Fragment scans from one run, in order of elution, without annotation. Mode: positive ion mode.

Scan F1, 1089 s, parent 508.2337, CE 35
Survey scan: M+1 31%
MZ | int
:--- | :---
379.125 | 100
361.160 | 54
490.086 | 32
433.275 | 8
343.204 | 7
415.103 | 3
472.187 | 3

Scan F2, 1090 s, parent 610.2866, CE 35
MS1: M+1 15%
MZ | int
:--- | :---
398.247 | 100
449.234 | 90
397.189 | 49
448.211 | 47
578.243 | 35
592.262 | 21
195.080 | 15
437.251 | 13
366.184 | 12
369.264 | 10
436.189 | 8
368.268 | 7
196.109 | 7
236.134 | 6
593.365 | 5
365.223 | 4
237.217 | 4

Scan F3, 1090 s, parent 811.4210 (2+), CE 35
MZ | int
:--- | :---
736.794 | 100
680.529 | 41
737.492 | 32
1165.617 | 20
788.318 | 14
722.999 | 14
679.894 | 13
666.168 | 12
793.652 | 10
1164.615 | 10
1222.525 | 9
789.070 | 7
1066.469 | 7
728.087 | 7
666.961 | 6
802.028 | 6
1065.502 | 5
1166.577 | 4
794.503 | 4
995.673 | 4
1221.483 | 4
681.456 | 3

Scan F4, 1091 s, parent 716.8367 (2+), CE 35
MZ | int
:--- | :---
663.580 | 100
554.009 | 63
666.886 | 59
590.720 | 54
698.378 | 53
668.575 | 44
536.560 | 43
863.783 | 41
626.994 | 35
553.268 | 28
448.409 | 27
635.125 | 24
809.066 | 24
551.269 | 21
450.339 | 20
585.264 | 18
554.951 | 18
920.975 | 17
332.171 | 17
631.475 | 16
699.350 | 16
468.240 | 16
602.297 | 14
519.905 | 13
359.320 | 13
570.290 | 13
231.252 | 12
1090.514 | 12

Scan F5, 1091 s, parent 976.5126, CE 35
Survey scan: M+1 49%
MZ | int
:--- | :---
634.397 | 100
616.376 | 14
574.342 | 8

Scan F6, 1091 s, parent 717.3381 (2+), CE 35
MZ | int
:--- | :---
699.182 | 100
555.101 | 95
673.193 | 57
636.281 | 54
705.217 | 45
979.174 | 40
548.172 | 36
481.845 | 34
1158.551 | 30
917.870 | 27
586.151 | 27
672.317 | 27
403.030 | 26
451.463 | 22
350.023 | 20
1199.579 | 20
521.500 | 20
429.291 | 18
385.347 | 17
1009.588 | 17
406.295 | 16
696.780 | 16
271.464 | 16
505.575 | 16
277.332 | 14
790.378 | 14
798.288 | 14
525.710 | 13

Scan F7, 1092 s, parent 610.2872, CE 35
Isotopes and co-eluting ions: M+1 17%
MZ | int
:--- | :---
449.239 | 100
398.345 | 94
448.232 | 48
397.257 | 45
578.287 | 32
592.306 | 17
194.996 | 13
437.261 | 13
366.263 | 11
369.318 | 8
196.089 | 7
368.240 | 7
365.206 | 7
436.207 | 6
593.242 | 5
435.530 | 5

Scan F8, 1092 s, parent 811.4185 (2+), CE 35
MZ | int
:--- | :---
736.770 | 100
680.227 | 50
737.495 | 32
1165.488 | 21
788.364 | 19
666.215 | 16
793.670 | 14
681.086 | 13
722.733 | 10
723.499 | 10
1222.582 | 9
1066.498 | 8
728.080 | 6
1164.509 | 5
789.220 | 5
1166.600 | 4
802.518 | 4
1065.548 | 4
994.446 | 3
666.909 | 3
995.551 | 3
671.461 | 3

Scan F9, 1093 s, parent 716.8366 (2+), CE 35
MZ | int
:--- | :---
408.062 | 100
858.594 | 98
697.784 | 90
698.598 | 84
673.226 | 70
707.332 | 68
555.158 | 51
592.580 | 50
993.312 | 49
553.848 | 48
680.355 | 44
662.205 | 36
648.428 | 34
920.873 | 30
504.504 | 29
466.061 | 28
768.436 | 27
575.562 | 27
530.121 | 27
835.153 | 26
653.540 | 26
699.560 | 26
409.350 | 24
672.223 | 24
536.039 | 21
540.432 | 21
684.365 | 20
298.187 | 20

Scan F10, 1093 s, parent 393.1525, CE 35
MZ | int
:--- | :---
172.031 | 100
375.058 | 4

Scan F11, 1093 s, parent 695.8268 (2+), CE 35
MZ | int
:--- | :---
595.601 | 100
533.165 | 85
587.469 | 77
491.354 | 74
605.468 | 72
581.606 | 70
367.142 | 70
611.183 | 65
511.241 | 65
1040.561 | 65
651.093 | 61
678.378 | 60
534.271 | 59
677.545 | 59
515.308 | 55
652.070 | 53
222.194 | 51
446.944 | 51
372.215 | 50
788.741 | 47
1205.698 | 47
815.193 | 45
960.314 | 43
821.178 | 43
244.407 | 41
395.976 | 38
226.959 | 38
660.080 | 37

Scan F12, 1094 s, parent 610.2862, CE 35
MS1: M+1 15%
MZ | int
:--- | :---
398.201 | 100
449.177 | 96
448.168 | 47
397.228 | 45
578.254 | 36
195.086 | 16
592.330 | 14
369.191 | 14
437.216 | 11
366.305 | 11
436.251 | 9
365.252 | 6
236.179 | 6
196.164 | 6
368.227 | 6
174.109 | 4
593.275 | 3

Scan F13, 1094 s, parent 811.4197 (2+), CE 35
MZ | int
:--- | :---
736.787 | 100
680.383 | 61
737.480 | 36
1165.541 | 23
788.456 | 20
722.955 | 12
666.258 | 10
1222.520 | 9
1164.488 | 8
681.412 | 7
793.496 | 7
728.055 | 5
802.120 | 5
1166.476 | 5
1066.468 | 4
667.083 | 4
1221.533 | 4
794.562 | 4
728.932 | 4
994.560 | 3
308.146 | 3
995.574 | 3

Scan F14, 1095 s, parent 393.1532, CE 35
MZ | int
:--- | :---
172.075 | 100
375.122 | 4
272.023 | 3

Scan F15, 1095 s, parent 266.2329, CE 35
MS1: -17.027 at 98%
MZ | int
:--- | :---
237.990 | 100
202.012 | 45
221.969 | 18
248.116 | 17
249.120 | 16
257.721 | 13
166.097 | 13
220.136 | 11
195.000 | 9
238.894 | 8
167.098 | 8
203.094 | 6
208.113 | 5
174.106 | 4

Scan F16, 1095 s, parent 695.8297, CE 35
MZ | int
:--- | :---
533.320 | 100
387.202 | 95
678.410 | 94
677.294 | 74
609.530 | 65
534.479 | 60
596.774 | 55
550.152 | 54
386.249 | 52
566.539 | 51
659.506 | 51
638.372 | 42
548.217 | 36
559.871 | 32
352.421 | 29
531.613 | 25
365.215 | 24
501.109 | 23
625.510 | 23
536.850 | 22
532.356 | 22
535.385 | 20
561.675 | 19
679.473 | 18
562.647 | 18
595.984 | 18
489.693 | 18
257.115 | 17

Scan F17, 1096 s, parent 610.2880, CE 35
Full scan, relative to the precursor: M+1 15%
MZ | int
:--- | :---
449.204 | 100
398.229 | 98
397.207 | 48
448.170 | 47
578.314 | 37
195.104 | 13
369.316 | 13
366.332 | 13
592.296 | 13
437.151 | 9
436.280 | 8
365.196 | 7
368.241 | 6
236.273 | 5
196.089 | 5
237.192 | 4
593.242 | 4
435.305 | 3
367.347 | 3
348.955 | 3

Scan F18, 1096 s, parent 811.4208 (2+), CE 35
MZ | int
:--- | :---
736.755 | 100
680.239 | 47
737.493 | 37
788.533 | 24
1165.522 | 18
681.016 | 13
666.246 | 12
722.778 | 10
1066.500 | 8
794.084 | 8
1164.539 | 8
1166.587 | 7
1222.501 | 6
727.969 | 6
723.478 | 5
1065.506 | 4
793.387 | 4
308.146 | 4
995.429 | 4
667.137 | 3
1223.464 | 3

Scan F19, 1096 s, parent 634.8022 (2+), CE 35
MZ | int
:--- | :---
616.706 | 100
616.070 | 36
535.776 | 18
221.111 | 17
473.122 | 16
617.486 | 16
397.337 | 16
423.251 | 14
474.111 | 12
415.297 | 10
625.068 | 9
598.212 | 9
558.679 | 7
368.232 | 7
603.341 | 6
721.937 | 6
618.310 | 6
256.270 | 6
343.000 | 6
404.919 | 5
770.277 | 5
573.452 | 5
494.214 | 5
381.342 | 5
1057.867 | 5
884.450 | 4
1083.430 | 4
580.972 | 4

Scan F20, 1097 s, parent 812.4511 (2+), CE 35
MZ | int
:--- | :---
737.922 | 100
737.022 | 52
632.389 | 37
789.446 | 32
680.589 | 32
681.463 | 30
723.312 | 12
1166.554 | 12
1167.516 | 11
794.619 | 11
1165.539 | 10
667.109 | 10
724.205 | 9
572.360 | 7
666.234 | 6
803.043 | 6
1067.390 | 5
1224.600 | 5
1223.463 | 5
1066.444 | 4
1164.593 | 4
728.722 | 4
1068.369 | 4
729.341 | 3

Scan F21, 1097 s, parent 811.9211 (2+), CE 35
MZ | int
:--- | :---
737.167 | 100
788.983 | 26
680.801 | 25
737.993 | 21
680.175 | 16
1166.594 | 14
723.333 | 13
681.439 | 10
1165.673 | 10
794.556 | 10
666.313 | 8
667.034 | 7
1223.569 | 6
1164.602 | 6
1222.538 | 5
793.794 | 5
1067.410 | 5
1066.575 | 4
728.876 | 3

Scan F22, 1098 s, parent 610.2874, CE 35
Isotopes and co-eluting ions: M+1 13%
MZ | int
:--- | :---
449.231 | 100
398.218 | 94
448.204 | 53
397.232 | 44
578.278 | 34
437.238 | 15
592.342 | 14
195.102 | 13
366.209 | 12
369.292 | 9
236.159 | 8
196.143 | 7
365.276 | 7
435.391 | 6
368.164 | 6
436.232 | 6
481.081 | 4
577.315 | 4
593.391 | 3
174.074 | 3

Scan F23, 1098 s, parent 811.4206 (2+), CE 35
MZ | int
:--- | :---
736.974 | 100
680.241 | 46
788.438 | 20
1165.496 | 17
736.332 | 13
722.809 | 12
680.940 | 12
666.212 | 11
1164.477 | 7
728.097 | 7
794.019 | 7
1066.470 | 7
1222.518 | 6
1065.444 | 5
1166.519 | 5
793.170 | 4
802.091 | 4
737.962 | 4
667.071 | 4
723.583 | 4
995.497 | 3

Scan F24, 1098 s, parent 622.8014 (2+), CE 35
MZ | int
:--- | :---
604.234 | 100
605.077 | 80
485.082 | 49
411.310 | 45
587.176 | 31
539.079 | 20
586.271 | 19
572.538 | 17
607.804 | 14
569.082 | 14
460.494 | 13
503.197 | 13
379.061 | 12
577.676 | 11
557.239 | 10
706.124 | 9
605.720 | 9
757.811 | 8
693.145 | 8
437.003 | 7
578.839 | 7
806.445 | 7
470.428 | 7
493.267 | 6
509.256 | 6
475.120 | 6
559.167 | 6
542.062 | 6

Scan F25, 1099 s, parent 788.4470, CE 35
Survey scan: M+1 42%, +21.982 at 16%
MZ | int
:--- | :---
770.391 | 100
771.312 | 5
626.546 | 5
751.917 | 5
577.391 | 4
728.022 | 3
534.864 | 3
625.331 | 3

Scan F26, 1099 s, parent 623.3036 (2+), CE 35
MZ | int
:--- | :---
605.052 | 100
485.041 | 64
587.246 | 49
411.160 | 36
538.956 | 18
569.134 | 16
551.205 | 15
502.945 | 15
557.188 | 15
467.332 | 9
424.415 | 9
591.194 | 8
379.173 | 7
299.334 | 5
416.341 | 5
527.283 | 5
807.547 | 5
596.080 | 5
460.718 | 4
195.163 | 4
461.804 | 4
607.644 | 4
413.275 | 4
400.348 | 3
476.232 | 3
541.846 | 3
733.165 | 3
772.367 | 3

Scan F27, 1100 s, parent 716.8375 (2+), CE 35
MZ | int
:--- | :---
698.991 | 100
823.950 | 55
673.279 | 41
554.574 | 27
440.386 | 23
694.175 | 19
356.322 | 18
455.542 | 17
457.368 | 17
555.357 | 17
518.408 | 16
632.765 | 14
354.339 | 13
423.547 | 11
331.176 | 11
537.125 | 10
396.123 | 10
547.170 | 9
433.502 | 9
568.703 | 9
268.840 | 8
443.322 | 8
789.271 | 8
680.498 | 7
468.097 | 7
607.475 | 7
492.077 | 6
708.413 | 6

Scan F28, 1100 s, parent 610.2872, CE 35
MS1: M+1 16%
MZ | int
:--- | :---
398.263 | 100
449.248 | 100
592.386 | 52
448.249 | 51
397.248 | 50
578.354 | 32
437.224 | 16
195.124 | 15
366.229 | 13
365.267 | 10
369.319 | 10
196.113 | 7
236.170 | 6
430.407 | 5
368.165 | 5
237.245 | 5
436.161 | 4
577.428 | 3

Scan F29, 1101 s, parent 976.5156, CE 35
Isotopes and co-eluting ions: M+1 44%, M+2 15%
MZ | int
:--- | :---
634.366 | 100
574.334 | 76
605.187 | 23
616.534 | 20
916.406 | 13
557.337 | 11
435.273 | 6
652.302 | 4

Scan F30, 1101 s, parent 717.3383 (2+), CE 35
MZ | int
:--- | :---
699.070 | 100
555.368 | 81
491.565 | 76
626.570 | 72
810.219 | 68
699.992 | 68
482.442 | 67
469.908 | 65
657.484 | 64
542.539 | 61
593.893 | 59
1089.632 | 57
636.277 | 56
630.791 | 55
707.916 | 54
391.612 | 53
791.437 | 52
546.431 | 50
856.314 | 49
625.627 | 48
1051.551 | 46
627.967 | 44
1083.305 | 44
787.058 | 43
357.325 | 38
559.247 | 37
619.162 | 37
618.119 | 36

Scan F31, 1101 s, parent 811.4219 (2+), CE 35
MZ | int
:--- | :---
736.776 | 100
680.212 | 53
737.484 | 37
788.520 | 30
1165.494 | 24
681.020 | 17
666.148 | 16
793.617 | 13
722.927 | 10
1164.494 | 10
1222.529 | 8
1066.430 | 7
1166.623 | 7
995.528 | 6
728.477 | 5
1065.550 | 5
666.979 | 5
727.749 | 5
802.230 | 4
723.655 | 4
794.540 | 4
1221.545 | 3

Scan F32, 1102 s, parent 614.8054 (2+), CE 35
MZ | int
:--- | :---
273.142 | 100
434.946 | 61
449.348 | 13
596.325 | 9
597.014 | 7
448.481 | 3

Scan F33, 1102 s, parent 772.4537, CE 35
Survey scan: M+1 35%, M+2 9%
MZ | int
:--- | :---
754.429 | 100
592.401 | 20

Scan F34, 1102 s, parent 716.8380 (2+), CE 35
MZ | int
:--- | :---
698.434 | 100
536.246 | 25
707.481 | 8
626.252 | 7
545.021 | 6
553.708 | 6
617.430 | 5

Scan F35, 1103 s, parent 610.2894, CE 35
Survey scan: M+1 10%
MZ | int
:--- | :---
592.368 | 100
449.228 | 46
398.222 | 40
397.219 | 22
448.198 | 21
430.350 | 15
578.345 | 15
195.050 | 7
437.227 | 5
366.215 | 4
369.219 | 4
368.246 | 3
365.211 | 3

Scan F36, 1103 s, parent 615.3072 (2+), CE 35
MZ | int
:--- | :---
597.237 | 100
274.071 | 44
435.902 | 38
273.066 | 35
450.118 | 29
443.154 | 21
1017.685 | 17
742.753 | 16
290.252 | 15
434.873 | 15
561.303 | 15
574.487 | 13
602.787 | 12
549.491 | 12
239.159 | 10
411.086 | 10
530.854 | 10
606.831 | 10
291.018 | 9
309.258 | 9
787.344 | 8
548.572 | 8
579.322 | 8
339.020 | 8
710.023 | 8
540.027 | 7
706.568 | 7
489.443 | 7

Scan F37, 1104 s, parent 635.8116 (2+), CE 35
MZ | int
:--- | :---
617.392 | 100
387.156 | 62
575.388 | 57
225.223 | 32
369.162 | 28
777.104 | 26
581.229 | 24
618.366 | 24
397.251 | 17
423.027 | 15
626.407 | 14
333.112 | 14
207.009 | 14
598.882 | 11
221.162 | 10
362.911 | 10
472.943 | 10
423.734 | 10
474.237 | 9
791.378 | 8
377.037 | 8
545.212 | 7
594.581 | 7
1213.440 | 6
590.928 | 6
437.068 | 6
583.189 | 5
777.780 | 5

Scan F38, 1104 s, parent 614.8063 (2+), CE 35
MZ | int
:--- | :---
449.305 | 100
596.441 | 88
273.113 | 54
448.225 | 53
290.237 | 29
239.076 | 20
450.284 | 18
452.362 | 16
434.905 | 15
352.078 | 13
376.209 | 12
425.175 | 10
416.027 | 9
195.215 | 7
394.079 | 7
594.436 | 6
233.974 | 6
570.359 | 6
366.269 | 5
334.230 | 5
535.352 | 5
367.318 | 5
533.167 | 4
280.265 | 4
415.424 | 4
559.217 | 4
339.445 | 4
263.388 | 3

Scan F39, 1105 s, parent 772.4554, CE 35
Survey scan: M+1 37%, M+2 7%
MZ | int
:--- | :---
754.412 | 100
592.451 | 20

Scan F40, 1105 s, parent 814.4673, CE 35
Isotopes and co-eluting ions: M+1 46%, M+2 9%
MZ | int
:--- | :---
634.311 | 100
574.385 | 26
605.277 | 6
557.254 | 3

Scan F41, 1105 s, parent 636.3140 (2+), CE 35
MZ | int
:--- | :---
618.474 | 100
617.581 | 41
388.147 | 40
576.404 | 37
575.321 | 26
369.846 | 24
777.373 | 22
581.966 | 21
387.143 | 19
555.245 | 17
474.072 | 13
424.258 | 12
352.248 | 11
778.080 | 10
256.146 | 10
627.303 | 9
437.277 | 9
351.505 | 8
545.889 | 8
791.240 | 8
569.698 | 8
544.973 | 8
226.232 | 8
242.865 | 7
491.216 | 7
720.549 | 7
536.161 | 7
590.332 | 7

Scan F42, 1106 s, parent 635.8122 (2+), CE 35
MZ | int
:--- | :---
617.399 | 100
575.536 | 60
618.443 | 20
776.835 | 10
423.196 | 9
369.116 | 9
225.246 | 8
387.208 | 8
581.125 | 7
221.070 | 7
599.048 | 6
574.536 | 6
606.075 | 5
436.509 | 5
256.130 | 4
397.289 | 4
558.283 | 4
351.191 | 4
545.943 | 4
474.351 | 4
377.002 | 3
603.180 | 3
595.020 | 3

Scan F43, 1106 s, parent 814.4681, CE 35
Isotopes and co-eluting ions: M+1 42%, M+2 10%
MZ | int
:--- | :---
634.375 | 100
574.340 | 24
605.224 | 7

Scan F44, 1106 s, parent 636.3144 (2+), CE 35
MZ | int
:--- | :---
618.367 | 100
576.377 | 40
617.276 | 25
582.098 | 20
423.876 | 16
387.028 | 13
388.149 | 11
545.946 | 8
575.219 | 7
700.934 | 6
569.946 | 6
777.633 | 5
455.600 | 5
626.842 | 4
528.146 | 4
474.172 | 4
705.041 | 4
604.644 | 4
397.396 | 4
574.412 | 4
592.156 | 4
625.292 | 4
486.392 | 3
812.503 | 3
600.251 | 3
226.267 | 3
369.153 | 3
207.212 | 3

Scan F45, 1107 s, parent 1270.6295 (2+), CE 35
MZ | int
:--- | :---
1090.461 | 100
1072.544 | 3

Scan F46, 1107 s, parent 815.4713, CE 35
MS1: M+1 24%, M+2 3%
MZ | int
:--- | :---
635.375 | 100
634.380 | 20
575.417 | 16
574.406 | 6
606.255 | 5
617.319 | 4

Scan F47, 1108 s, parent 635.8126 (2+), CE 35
MZ | int
:--- | :---
617.363 | 100
575.377 | 32
387.190 | 9
618.449 | 7
626.280 | 7
574.609 | 6
423.260 | 5
225.138 | 5
397.153 | 5
369.297 | 4
221.173 | 4
535.837 | 4
544.917 | 4
256.311 | 4
474.317 | 4
415.294 | 3
536.440 | 3
386.588 | 3

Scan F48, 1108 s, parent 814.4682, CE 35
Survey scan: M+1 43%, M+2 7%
MZ | int
:--- | :---
634.318 | 100
574.358 | 25
605.138 | 6

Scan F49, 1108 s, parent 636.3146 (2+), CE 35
MZ | int
:--- | :---
618.164 | 100
617.546 | 26
626.857 | 20
576.400 | 18
536.956 | 14
772.255 | 12
545.815 | 9
586.307 | 9
424.264 | 8
541.905 | 8
527.252 | 7
581.638 | 7
388.063 | 7
712.772 | 7
789.939 | 7
583.154 | 7
521.890 | 6
221.285 | 5
647.545 | 5
575.345 | 5
394.087 | 4
771.082 | 4
481.168 | 4
560.343 | 4
395.076 | 4
773.510 | 4
554.433 | 4
561.319 | 4

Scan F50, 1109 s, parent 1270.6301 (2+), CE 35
MZ | int
:--- | :---
1090.478 | 100

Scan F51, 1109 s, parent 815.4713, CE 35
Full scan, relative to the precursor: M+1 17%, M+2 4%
MZ | int
:--- | :---
635.401 | 100
634.519 | 28
575.405 | 11
574.603 | 5
606.352 | 4
755.326 | 3
617.356 | 3

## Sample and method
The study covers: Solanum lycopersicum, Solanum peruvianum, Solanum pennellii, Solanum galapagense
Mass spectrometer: LTQ-FT (Thermo Fisher Scientific)
This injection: tissue: fruit; organism: Solanum lycopersicum; cultivar: Micro-Tom
Data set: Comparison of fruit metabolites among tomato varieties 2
